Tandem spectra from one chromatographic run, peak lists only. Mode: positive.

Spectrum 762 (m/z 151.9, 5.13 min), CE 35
ms2 = {108.0: 100, 110.0: 48, 111.0: 64, 128.4: 11, 129.1: 14, 131.0: 6, 139.9: 6}

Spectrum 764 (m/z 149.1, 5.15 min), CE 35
ms2 = {85.1: 3, 106.1: 10, 130.2: 8, 131.1: 100, 132.1: 6}

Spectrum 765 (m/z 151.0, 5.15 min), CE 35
ms2 = {110.0: 100, 127.9: 6}

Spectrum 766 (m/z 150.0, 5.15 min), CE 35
ms2 = {85.1: 3, 106.0: 75, 131.1: 100, 132.1: 12}

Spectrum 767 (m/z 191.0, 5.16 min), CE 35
ms2 = {149.9: 100}

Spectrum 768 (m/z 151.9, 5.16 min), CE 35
ms2 = {107.9: 100, 110.0: 51, 111.0: 62, 128.4: 13, 129.2: 11, 130.9: 5, 133.1: 3, 139.8: 4}

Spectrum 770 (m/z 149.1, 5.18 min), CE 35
ms2 = {85.1: 2, 106.0: 5, 130.1: 5, 131.1: 100, 132.1: 4}

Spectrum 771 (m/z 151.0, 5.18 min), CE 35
ms2 = {110.0: 100, 127.9: 5}

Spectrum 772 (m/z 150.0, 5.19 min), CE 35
ms2 = {85.1: 3, 105.9: 49, 131.1: 100, 132.1: 9}

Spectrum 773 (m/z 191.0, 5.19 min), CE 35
ms2 = {150.0: 100}

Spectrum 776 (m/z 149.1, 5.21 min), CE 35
ms2 = {85.0: 4, 106.0: 5, 130.3: 9, 131.1: 100, 132.1: 5}

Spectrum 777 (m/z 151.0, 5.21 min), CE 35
ms2 = {110.0: 100, 127.9: 6, 133.2: 2}

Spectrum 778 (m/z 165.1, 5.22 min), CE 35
ms2 = {103.2: 100}

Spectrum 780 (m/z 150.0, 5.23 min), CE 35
ms2 = {85.1: 2, 106.0: 33, 131.1: 100, 132.1: 5}

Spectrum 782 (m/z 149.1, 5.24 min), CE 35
ms2 = {85.1: 3, 106.0: 4, 130.2: 8, 131.1: 100, 132.1: 6}

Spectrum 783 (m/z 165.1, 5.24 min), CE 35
ms2 = {103.1: 100}

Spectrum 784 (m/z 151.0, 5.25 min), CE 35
ms2 = {110.0: 100, 128.0: 5, 133.1: 2}

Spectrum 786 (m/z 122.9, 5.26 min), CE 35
ms2 = {57.1: 14, 67.0: 14, 72.4: 16, 73.4: 9, 79.2: 8, 80.9: 56, 82.1: 100, 93.1: 33, 95.1: 88, 106.1: 27, 113.9: 54}

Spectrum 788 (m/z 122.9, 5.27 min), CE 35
ms2 = {68.1: 15, 71.0: 14, 74.1: 26, 81.1: 32, 82.0: 100, 84.0: 13, 85.2: 21, 90.5: 24, 95.2: 51, 104.8: 50, 106.2: 16, 113.0: 15, 113.9: 45, 114.8: 35}

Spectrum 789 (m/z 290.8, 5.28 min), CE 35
ms2 = {123.0: 2, 206.9: 100}

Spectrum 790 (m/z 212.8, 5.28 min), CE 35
ms2 = {88.0: 12, 119.2: 7, 127.0: 13, 143.2: 5, 156.3: 11, 167.2: 11, 169.2: 10, 171.1: 4, 177.3: 5, 180.9: 4, 192.1: 10, 195.1: 33, 196.2: 22, 212.8: 100}

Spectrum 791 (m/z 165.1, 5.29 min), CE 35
ms2 = {103.1: 100}

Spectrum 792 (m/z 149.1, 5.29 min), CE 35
ms2 = {131.2: 100}

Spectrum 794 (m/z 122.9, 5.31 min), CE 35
ms2 = {80.0: 30, 81.2: 100, 82.2: 16, 95.1: 42, 96.2: 26, 100.1: 38, 102.1: 43, 105.2: 55, 110.0: 43, 111.3: 42, 115.0: 12, 118.1: 38}

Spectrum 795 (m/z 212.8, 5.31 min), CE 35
ms2 = {73.2: 3, 88.0: 21, 99.1: 11, 127.1: 17, 153.3: 13, 166.1: 2, 168.9: 16, 170.1: 7, 172.0: 23, 195.1: 36, 212.9: 100}

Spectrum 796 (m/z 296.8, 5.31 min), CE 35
ms2 = {212.9: 100}

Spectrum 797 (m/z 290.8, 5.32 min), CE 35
ms2 = {122.9: 3, 206.8: 100}

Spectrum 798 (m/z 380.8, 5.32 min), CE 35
ms2 = {212.9: 2, 296.8: 100}

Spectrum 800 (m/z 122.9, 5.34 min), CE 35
ms2 = {71.0: 13, 81.6: 89, 100.3: 100, 105.1: 22, 106.1: 20, 109.2: 23, 118.3: 8}

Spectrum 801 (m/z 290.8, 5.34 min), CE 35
ms2 = {122.9: 3, 206.8: 100}

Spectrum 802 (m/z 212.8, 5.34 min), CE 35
ms2 = {81.1: 3, 88.1: 12, 121.2: 5, 126.8: 6, 129.1: 3, 135.0: 4, 143.1: 10, 166.3: 5, 181.2: 5, 185.2: 3, 186.1: 8, 194.9: 21, 204.4: 3, 212.9: 100}

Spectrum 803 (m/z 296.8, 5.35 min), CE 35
ms2 = {212.9: 100}

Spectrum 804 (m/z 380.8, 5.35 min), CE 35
ms2 = {212.9: 2, 296.7: 100}

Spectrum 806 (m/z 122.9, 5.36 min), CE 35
ms2 = {75.0: 88, 79.1: 47, 81.3: 30, 83.3: 66, 95.1: 87, 96.1: 26, 102.5: 34, 108.1: 100, 114.1: 29}

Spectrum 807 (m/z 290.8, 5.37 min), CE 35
ms2 = {123.0: 3, 206.8: 100}

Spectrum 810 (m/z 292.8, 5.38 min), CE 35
ms2 = {206.9: 31, 209.0: 100}

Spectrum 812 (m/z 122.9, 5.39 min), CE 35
ms2 = {61.2: 22, 95.0: 31, 101.2: 41, 104.2: 22, 105.1: 40, 107.7: 100, 117.8: 25}

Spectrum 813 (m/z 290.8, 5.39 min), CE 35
ms2 = {123.0: 3, 206.9: 100}

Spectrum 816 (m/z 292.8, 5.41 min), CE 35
ms2 = {122.9: 2, 125.0: 2, 206.9: 33, 208.9: 100}

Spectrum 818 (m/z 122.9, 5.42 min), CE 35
ms2 = {81.0: 73, 95.0: 81, 105.1: 100, 107.1: 88}

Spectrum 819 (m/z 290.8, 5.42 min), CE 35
ms2 = {123.0: 3, 206.8: 100}

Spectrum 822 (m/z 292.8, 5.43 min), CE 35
ms2 = {206.9: 31, 208.9: 100}

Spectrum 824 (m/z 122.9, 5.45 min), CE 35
ms2 = {57.2: 100, 81.9: 88, 117.9: 65}

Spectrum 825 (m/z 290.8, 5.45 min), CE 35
ms2 = {122.9: 3, 206.8: 100}

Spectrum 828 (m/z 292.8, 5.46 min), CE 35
ms2 = {123.0: 2, 206.9: 34, 208.9: 100}

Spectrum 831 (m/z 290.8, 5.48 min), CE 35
ms2 = {122.9: 3, 206.9: 100}

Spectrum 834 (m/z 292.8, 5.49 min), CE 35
ms2 = {124.9: 2, 206.9: 36, 208.9: 100}

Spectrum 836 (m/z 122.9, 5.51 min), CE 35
ms2 = {54.9: 100}

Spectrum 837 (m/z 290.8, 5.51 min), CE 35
ms2 = {123.0: 3, 206.9: 100}

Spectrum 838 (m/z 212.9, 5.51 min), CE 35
ms2 = {72.3: 2, 95.0: 3, 112.1: 4, 126.9: 16, 213.0: 100}

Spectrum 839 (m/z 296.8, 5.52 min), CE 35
ms2 = {212.9: 100}

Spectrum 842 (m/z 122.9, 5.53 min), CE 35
ms2 = {99.2: 30, 118.2: 100}

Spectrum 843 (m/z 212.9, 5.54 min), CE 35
ms2 = {126.9: 8, 195.1: 4, 212.9: 100}

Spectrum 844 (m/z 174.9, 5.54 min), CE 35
ms2 = {157.0: 100}

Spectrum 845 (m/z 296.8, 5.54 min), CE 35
ms2 = {212.9: 100}

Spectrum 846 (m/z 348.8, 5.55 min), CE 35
ms2 = {212.8: 100, 330.8: 57}

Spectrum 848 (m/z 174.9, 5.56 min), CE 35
ms2 = {156.9: 100, 174.6: 5}

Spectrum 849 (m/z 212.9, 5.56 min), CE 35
ms2 = {95.1: 4, 110.1: 2, 127.0: 8, 135.3: 6, 169.2: 2, 178.2: 2, 213.0: 100}

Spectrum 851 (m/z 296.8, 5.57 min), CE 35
ms2 = {212.9: 100}

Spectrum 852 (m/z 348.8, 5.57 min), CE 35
ms2 = {212.9: 100, 330.8: 63}

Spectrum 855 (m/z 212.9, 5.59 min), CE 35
ms2 = {95.0: 3, 127.1: 11, 129.2: 4, 153.4: 1, 194.8: 4, 212.8: 100}

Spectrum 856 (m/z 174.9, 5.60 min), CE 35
ms2 = {157.0: 100}

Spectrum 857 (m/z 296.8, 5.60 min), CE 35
ms2 = {212.9: 100}

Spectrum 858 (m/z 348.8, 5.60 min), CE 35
ms2 = {212.9: 100, 264.9: 8, 330.8: 61}

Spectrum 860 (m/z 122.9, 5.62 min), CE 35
ms2 = {93.7: 100}

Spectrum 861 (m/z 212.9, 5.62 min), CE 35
ms2 = {85.1: 1, 95.1: 7, 101.0: 3, 124.9: 8, 126.8: 11, 128.8: 1, 143.2: 11, 162.4: 3, 177.0: 6, 195.2: 4, 207.0: 3, 212.8: 100}

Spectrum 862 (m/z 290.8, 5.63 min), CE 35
ms2 = {123.0: 3, 206.9: 100, 214.9: 4}

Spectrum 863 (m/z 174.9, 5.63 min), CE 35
ms2 = {114.9: 6, 116.9: 5, 156.8: 100}

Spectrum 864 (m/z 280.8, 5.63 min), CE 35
ms2 = {112.9: 100, 123.0: 4, 196.7: 80, 206.9: 3, 212.9: 3}

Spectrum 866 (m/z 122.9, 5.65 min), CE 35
ms2 = {78.9: 100}

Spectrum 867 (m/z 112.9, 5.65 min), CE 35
ms2 = {57.1: 96, 95.0: 100}

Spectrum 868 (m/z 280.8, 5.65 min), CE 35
ms2 = {112.9: 100, 123.0: 4, 196.9: 82, 204.9: 3, 206.9: 5}

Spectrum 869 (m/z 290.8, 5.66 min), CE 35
ms2 = {123.0: 3, 206.9: 100, 214.9: 3}

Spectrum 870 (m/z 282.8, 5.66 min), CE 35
ms2 = {112.9: 28, 114.9: 100, 123.0: 3, 196.8: 13, 198.8: 95, 206.9: 4, 208.9: 2}

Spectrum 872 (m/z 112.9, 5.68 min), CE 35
ms2 = {56.9: 100}

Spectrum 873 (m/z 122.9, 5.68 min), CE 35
ms2 = {105.7: 100}

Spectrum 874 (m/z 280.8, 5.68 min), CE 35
ms2 = {112.9: 100, 123.0: 3, 196.8: 80, 204.8: 9, 206.9: 9}

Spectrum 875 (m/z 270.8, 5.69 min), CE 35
ms2 = {112.9: 100}

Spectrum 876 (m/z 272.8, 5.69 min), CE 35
ms2 = {113.0: 95, 114.9: 100, 188.8: 2}

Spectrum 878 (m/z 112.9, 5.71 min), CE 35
ms2 = {84.0: 23, 85.3: 100, 91.5: 57, 95.3: 33}

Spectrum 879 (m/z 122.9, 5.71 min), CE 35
ms2 = {82.0: 62, 85.0: 49, 87.0: 83, 105.1: 100}

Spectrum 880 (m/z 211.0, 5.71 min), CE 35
ms2 = {94.9: 3, 193.0: 100}

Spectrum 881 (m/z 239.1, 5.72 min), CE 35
ms2 = {135.0: 3, 151.0: 100, 178.9: 8, 180.0: 25, 194.9: 56, 221.2: 4}

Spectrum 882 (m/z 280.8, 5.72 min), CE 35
ms2 = {112.9: 100, 122.1: 20, 123.0: 4, 144.1: 18, 160.1: 5, 175.0: 3, 196.8: 78, 204.9: 50, 206.9: 35, 209.1: 2, 212.9: 3, 253.1: 3, 262.2: 3, 263.1: 8}

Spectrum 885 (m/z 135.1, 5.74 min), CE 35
ms2 = {89.0: 100, 116.9: 45}

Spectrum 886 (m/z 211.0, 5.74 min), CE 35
ms2 = {94.9: 3, 192.9: 100}

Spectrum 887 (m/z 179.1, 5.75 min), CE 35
ms2 = {63.0: 30, 71.1: 5, 115.1: 5, 117.1: 34, 133.1: 22, 143.2: 2, 161.1: 100}

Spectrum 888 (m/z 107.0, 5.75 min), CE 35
ms2 = {61.0: 100, 89.0: 23}

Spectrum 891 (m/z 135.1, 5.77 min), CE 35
ms2 = {89.1: 100, 117.0: 73}

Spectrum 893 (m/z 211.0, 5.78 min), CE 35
ms2 = {94.9: 4, 192.9: 100}

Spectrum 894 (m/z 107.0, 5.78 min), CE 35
ms2 = {61.0: 100, 89.0: 25}

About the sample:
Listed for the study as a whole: Physcomitrium patens, blank sample
Instrument: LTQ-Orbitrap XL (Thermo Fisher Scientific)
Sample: strain: Gransden; organism: Physcomitrium patens; treatment: 15N treatment
Study: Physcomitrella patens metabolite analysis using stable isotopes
